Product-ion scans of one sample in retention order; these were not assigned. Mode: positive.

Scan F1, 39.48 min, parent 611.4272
101.071 (29), 226.950 (28), 233.139 (37), 270.977 (19), 283.265 (12), 284.241 (39), 432.130 (24), 433.131 (12), 609.509 (12), 611.428 (100)

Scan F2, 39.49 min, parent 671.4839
257.152 (100), 258.155 (19), 483.380 (14), 511.377 (32), 555.404 (16), 567.439 (29), 568.446 (43), 569.449 (14), 605.475 (35), 611.463 (14)

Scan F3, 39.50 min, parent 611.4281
101.071 (26), 233.141 (26), 261.172 (15), 284.241 (58), 285.245 (16), 432.129 (29), 433.132 (15), 485.294 (16), 485.357 (14), 611.430 (100)

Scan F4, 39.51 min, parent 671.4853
257.152 (100), 483.382 (13), 511.376 (26), 555.403 (13), 567.439 (34), 568.448 (33), 569.450 (12), 605.476 (37), 606.478 (15), 611.466 (22)

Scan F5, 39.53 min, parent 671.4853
257.152 (100), 258.155 (17), 511.377 (19), 555.403 (14), 567.439 (28), 568.446 (28), 569.449 (13), 605.476 (32), 606.479 (16), 611.464 (17)

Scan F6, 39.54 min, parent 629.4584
101.071 (8), 226.952 (20), 229.199 (7), 230.201 (6), 231.195 (4), 484.388 (5), 626.378 (4), 627.376 (4), 627.495 (40), 629.461 (100)

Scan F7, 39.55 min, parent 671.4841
257.151 (100), 258.155 (19), 483.380 (13), 511.377 (27), 555.404 (14), 567.439 (38), 568.447 (46), 605.476 (46), 606.478 (22), 611.466 (23)

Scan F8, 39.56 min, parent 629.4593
101.071 (8), 226.953 (10), 230.202 (4), 319.158 (3), 393.190 (4), 560.502 (3), 563.424 (2), 627.368 (5), 627.497 (28), 629.462 (100)

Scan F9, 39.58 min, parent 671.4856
257.152 (100), 405.298 (21), 511.376 (29), 555.401 (15), 567.439 (34), 568.446 (40), 569.449 (15), 605.476 (65), 606.480 (27), 611.465 (23)

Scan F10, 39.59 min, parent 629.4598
101.070 (2), 115.088 (2), 226.952 (12), 229.205 (3), 563.436 (2), 626.380 (2), 626.541 (3), 627.373 (3), 627.493 (9), 629.461 (100)

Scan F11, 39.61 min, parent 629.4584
101.072 (3), 226.952 (5), 229.198 (3), 231.195 (3), 319.153 (2), 319.225 (2), 626.542 (2), 627.371 (3), 627.495 (7), 629.461 (100)

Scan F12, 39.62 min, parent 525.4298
101.071 (3), 357.246 (4), 361.183 (5), 392.331 (4), 406.346 (3), 485.381 (3), 487.390 (3), 522.468 (3), 523.469 (17), 525.432 (100)

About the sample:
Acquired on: maXis
Study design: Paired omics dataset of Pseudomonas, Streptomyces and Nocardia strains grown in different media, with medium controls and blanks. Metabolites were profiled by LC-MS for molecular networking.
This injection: run type: blank
Data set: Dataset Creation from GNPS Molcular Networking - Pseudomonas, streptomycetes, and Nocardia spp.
